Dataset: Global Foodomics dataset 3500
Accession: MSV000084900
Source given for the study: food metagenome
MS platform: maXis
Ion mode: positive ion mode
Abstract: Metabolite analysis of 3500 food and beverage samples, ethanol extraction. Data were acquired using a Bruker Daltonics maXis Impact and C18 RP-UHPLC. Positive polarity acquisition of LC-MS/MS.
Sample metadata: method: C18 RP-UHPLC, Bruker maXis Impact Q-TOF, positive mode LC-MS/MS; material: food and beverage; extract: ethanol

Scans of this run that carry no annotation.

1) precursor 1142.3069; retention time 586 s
'89.0611': 0.037
'133.0873': 0.134
'177.1133': 0.068
'263.2399': 0.037
'307.2665': 1.000
'308.2699': 0.217
'309.2782': 0.067
'351.2947': 0.036
'545.4117': 0.047

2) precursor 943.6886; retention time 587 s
'89.0616': 0.062
'133.0878': 0.202
'177.1136': 0.100
'245.2299': 0.048
'263.2390': 0.065
'283.2657': 0.059
'307.2664': 1.000
'308.2696': 0.222
'309.2812': 0.381
'310.2854': 0.082
'311.2955': 0.030
'351.2933': 0.031

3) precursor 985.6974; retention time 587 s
'89.0615': 0.069
'133.0874': 0.199
'177.1135': 0.117
'195.1240': 0.036
'239.1512': 0.039
'245.2284': 0.038
'263.2395': 0.065
'283.1786': 0.040
'283.2664': 0.041
'307.2662': 1.000
'308.2697': 0.213
'309.2815': 0.232
'310.2855': 0.052
'351.2939': 0.033

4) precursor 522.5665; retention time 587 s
'85.1005': 0.014
'88.0778': 0.060
'100.0788': 0.039
'104.0713': 0.043
'111.1181': 0.013
'165.0930': 0.037
'307.2658': 0.022
'505.3997': 0.014
'506.5396': 0.058
'507.5350': 0.014
'519.4908': 0.015
'520.4229': 0.126
'520.5511': 0.340
'522.5656': 1.000

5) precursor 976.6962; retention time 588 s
'89.0617': 0.058
'133.0875': 0.209
'177.1139': 0.085
'195.1248': 0.037
'239.1503': 0.043
'245.2285': 0.038
'263.2391': 0.050
'283.1787': 0.034
'283.2652': 0.060
'307.2661': 1.000
'308.2695': 0.224
'309.2811': 0.213
'310.2851': 0.047
'973.1816': 0.036

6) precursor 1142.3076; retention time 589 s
'89.0616': 0.036
'133.0876': 0.140
'177.1141': 0.078
'263.2401': 0.033
'307.2664': 1.000
'308.2698': 0.220
'309.2790': 0.061
'351.2931': 0.040
'545.4085': 0.032

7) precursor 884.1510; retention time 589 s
'89.0614': 0.058
'133.0877': 0.142
'177.1138': 0.054
'195.1248': 0.042
'239.1499': 0.034
'245.2291': 0.039
'263.2393': 0.054
'283.2663': 0.036
'307.2660': 1.000
'308.2698': 0.250
'309.2812': 0.097
'351.2932': 0.030

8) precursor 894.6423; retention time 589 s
'89.0611': 0.055
'133.0876': 0.187
'177.1134': 0.069
'195.1252': 0.060
'239.1509': 0.041
'245.2290': 0.041
'263.2401': 0.061
'283.2654': 0.046
'307.2660': 1.000
'308.2698': 0.236
'309.2806': 0.129
'351.2948': 0.034

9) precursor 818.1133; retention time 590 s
'133.0875': 0.072
'177.1146': 0.031
'184.0753': 1.000
'185.0780': 0.065
'307.2663': 0.541
'308.2697': 0.122
'309.2783': 0.031
'815.7089': 0.039

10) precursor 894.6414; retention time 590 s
'89.0621': 0.058
'133.0874': 0.152
'177.1144': 0.067
'195.1239': 0.050
'239.1515': 0.042
'245.2286': 0.046
'263.2393': 0.053
'283.2657': 0.041
'307.2663': 1.000
'308.2700': 0.203
'309.2804': 0.114

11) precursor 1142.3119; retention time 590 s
'89.0618': 0.042
'133.0874': 0.135
'177.1140': 0.076
'263.2398': 0.039
'283.1782': 0.030
'307.2663': 1.000
'308.2696': 0.214
'309.2795': 0.056
'351.2931': 0.034

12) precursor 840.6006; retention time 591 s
'89.0623': 0.033
'133.0876': 0.121
'177.1129': 0.043
'184.0751': 0.069
'245.2283': 0.039
'263.2392': 0.046
'307.2668': 1.000
'308.2696': 0.215
'309.2785': 0.069
'840.5963': 0.157

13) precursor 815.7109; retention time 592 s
'89.0621': 0.030
'133.0872': 0.082
'177.1142': 0.036
'184.0752': 1.000
'185.0774': 0.057
'307.2663': 0.702
'308.2698': 0.145
'309.2780': 0.034
'815.7081': 0.047

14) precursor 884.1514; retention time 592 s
'89.0613': 0.048
'133.0876': 0.145
'177.1140': 0.067
'195.1254': 0.045
'239.1494': 0.032
'245.2299': 0.040
'263.2409': 0.047
'283.2660': 0.039
'307.2663': 1.000
'308.2693': 0.219
'309.2801': 0.099
'351.2933': 0.030

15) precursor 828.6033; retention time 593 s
'89.0617': 0.042
'133.0878': 0.102
'177.1132': 0.038
'184.0756': 0.061
'245.2285': 0.037
'263.2398': 0.045
'307.2662': 1.000
'308.2701': 0.216
'309.2774': 0.055

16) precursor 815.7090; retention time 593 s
'89.0616': 0.034
'133.0878': 0.087
'177.1145': 0.037
'184.0753': 1.000
'185.0788': 0.058
'307.2664': 0.712
'308.2698': 0.148
'309.2781': 0.036
'815.7092': 0.050

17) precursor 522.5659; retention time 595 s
'85.1030': 0.026
'88.0783': 0.055
'100.0786': 0.046
'102.0943': 0.013
'104.0714': 0.053
'165.0913': 0.015
'307.2671': 0.022
'506.5340': 0.026
'519.5689': 0.012
'520.4196': 0.076
'520.5504': 0.278
'522.5675': 1.000

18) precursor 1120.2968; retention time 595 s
'89.0618': 0.041
'133.0879': 0.143
'177.1146': 0.077
'263.2399': 0.040
'283.1790': 0.037
'307.2668': 1.000
'308.2704': 0.194
'309.2800': 0.079
'351.2947': 0.030

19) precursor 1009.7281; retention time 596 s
'89.0616': 0.061
'133.0875': 0.189
'177.1141': 0.104
'195.1247': 0.041
'239.1513': 0.043
'245.2290': 0.037
'263.2402': 0.056
'283.1783': 0.036
'289.2553': 0.033
'307.2664': 1.000
'308.2699': 0.226
'309.2808': 0.208
'310.2850': 0.043
'351.2945': 0.033

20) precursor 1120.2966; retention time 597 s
'89.0618': 0.041
'133.0875': 0.151
'177.1143': 0.086
'263.2395': 0.042
'283.1789': 0.037
'307.2663': 1.000
'308.2702': 0.230
'309.2802': 0.083
'351.2942': 0.035

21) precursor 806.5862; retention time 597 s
'89.0614': 0.071
'133.0880': 0.177
'165.0926': 0.070
'177.1146': 0.080
'184.0753': 0.591
'185.0791': 0.053
'195.1251': 0.042
'239.1517': 0.039
'245.2297': 0.037
'263.2393': 0.050
'307.2665': 1.000
'308.2699': 0.231
'309.2796': 0.067
'376.3248': 0.067

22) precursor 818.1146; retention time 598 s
'89.0614': 0.039
'133.0877': 0.080
'177.1143': 0.031
'184.0754': 1.000
'185.0787': 0.069
'307.2665': 0.617
'308.2702': 0.134
'309.2787': 0.034
'815.7086': 0.045

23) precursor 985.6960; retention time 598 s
'89.0617': 0.062
'133.0879': 0.185
'177.1143': 0.089
'195.1258': 0.038
'239.1509': 0.039
'245.2299': 0.037
'263.2389': 0.054
'283.1778': 0.038
'283.2669': 0.036
'307.2666': 1.000
'308.2702': 0.215
'309.2812': 0.174
'310.2856': 0.035
'351.2936': 0.034

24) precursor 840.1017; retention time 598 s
'89.0619': 0.048
'133.0877': 0.122
'177.1144': 0.040
'184.0762': 0.059
'245.2298': 0.043
'263.2404': 0.053
'307.2663': 1.000
'308.2698': 0.238
'309.2811': 0.097
'840.0951': 0.327

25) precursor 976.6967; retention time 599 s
'89.0614': 0.062
'133.0876': 0.194
'177.1142': 0.098
'195.1246': 0.032
'239.1517': 0.036
'245.2287': 0.044
'263.2391': 0.053
'283.1781': 0.035
'283.2664': 0.058
'307.2665': 1.000
'308.2695': 0.233
'309.2807': 0.179
'310.2849': 0.034
'351.2937': 0.032

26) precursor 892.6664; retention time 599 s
'89.0616': 0.055
'133.0878': 0.147
'177.1141': 0.067
'195.1248': 0.047
'239.1508': 0.040
'245.2289': 0.048
'263.2408': 0.044
'283.2655': 0.058
'307.2664': 1.000
'308.2695': 0.208
'309.2807': 0.088
'351.2923': 0.032

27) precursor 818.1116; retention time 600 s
'133.0877': 0.071
'177.1143': 0.031
'184.0754': 1.000
'185.0788': 0.068
'307.2668': 0.630
'308.2703': 0.132
'309.2782': 0.036
'815.7078': 0.048

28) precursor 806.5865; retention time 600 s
'89.0621': 0.067
'133.0877': 0.161
'165.0933': 0.052
'177.1140': 0.062
'184.0754': 0.530
'185.0786': 0.047
'195.1240': 0.036
'239.1514': 0.031
'245.2278': 0.034
'263.2399': 0.041
'307.2666': 1.000
'308.2695': 0.202
'309.2788': 0.062
'376.3263': 0.049

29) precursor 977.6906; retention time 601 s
'89.0618': 0.070
'133.0874': 0.185
'177.1141': 0.090
'195.1242': 0.030
'239.1515': 0.035
'245.2291': 0.036
'263.2392': 0.054
'283.1778': 0.043
'283.2655': 0.058
'307.2664': 1.000
'308.2694': 0.211
'309.2809': 0.143
'310.2840': 0.031
'351.2935': 0.033

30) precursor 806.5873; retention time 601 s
'89.0620': 0.057
'133.0880': 0.152
'165.0938': 0.053
'177.1151': 0.070
'184.0754': 0.508
'185.0782': 0.044
'195.1251': 0.031
'245.2291': 0.039
'263.2401': 0.048
'307.2667': 1.000
'308.2702': 0.216
'309.2787': 0.059
'376.3257': 0.053
